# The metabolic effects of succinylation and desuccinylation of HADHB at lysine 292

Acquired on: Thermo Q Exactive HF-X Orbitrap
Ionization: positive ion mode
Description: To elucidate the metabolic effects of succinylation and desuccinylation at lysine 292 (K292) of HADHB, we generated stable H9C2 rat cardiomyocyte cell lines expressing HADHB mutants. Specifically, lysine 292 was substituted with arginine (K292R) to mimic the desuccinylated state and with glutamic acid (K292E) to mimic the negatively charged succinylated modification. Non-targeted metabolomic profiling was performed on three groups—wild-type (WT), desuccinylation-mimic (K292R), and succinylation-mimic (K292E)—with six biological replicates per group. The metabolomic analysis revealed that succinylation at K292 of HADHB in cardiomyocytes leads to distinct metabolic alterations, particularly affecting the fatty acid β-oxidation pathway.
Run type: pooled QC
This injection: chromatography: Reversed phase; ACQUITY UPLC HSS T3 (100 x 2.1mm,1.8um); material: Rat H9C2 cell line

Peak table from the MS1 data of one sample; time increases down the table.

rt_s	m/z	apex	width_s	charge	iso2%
409	101.0884	6.9e6	8	-	-
409	101.0928	5.1e6	8	-	-
409	124.0816	3.5e6	4	-	-
409	124.0869	1.9e6	4	-	-
410	898.6958	9.9e6	4	-	-
410	149.0962	2.5e6	5	-	-
410	497.2982	2.5e6	4	-	-
411	302.2162	2.6e6	10	-	-
411	342.3369	2.0e6	8	-	-
411	785.6588	1.4e6	7	-	-
411	296.1852	7.0e6	4	-	-
411	271.2272	5.7e6	4	-	-
411	219.1378	3.0e6	3	-	-
411	128.1434	1.8e6	7	-	-
412	768.5901	8.1e6	9	1	-
412	720.5513	7.6e6	6	1	-
412	717.5848	6.8e6	13	-	-
412	790.6230	3.9e6	7	-	-
412	120.0658	2.2e6	7	-	-
412	521.3455	1.9e6	4	-	-
412	676.5394	1.8e6	5	-	-
412	113.0602	1.5e6	3	-	-
412	361.2741	1.5e6	3	-	-
412	140.0106	1.4e6	7	-	-
412	84.6217	1.0e6	5	-	-
413	309.2063	7.6e6	3	-	-
413	349.2574	7.3e6	5	1	-
413	530.3220	6.3e6	7	-	-
413	725.5349	5.4e6	9	-	-
413	346.2209	5.4e6	3	-	-
413	726.5481	4.3e6	7	-	-
413	161.0959	3.7e6	5	-	-
413	778.5778	3.5e6	7	-	-
413	362.3077	2.7e6	5	-	-
413	755.5374	2.4e6	6	-	-
413	300.2895	2.4e6	4	-	-
413	742.5754	2.1e6	5	-	-
413	715.5732	2.1e6	6	-	-
413	127.1232	1.7e6	5	-	-
413	78.5028	1.2e6	4	-	-
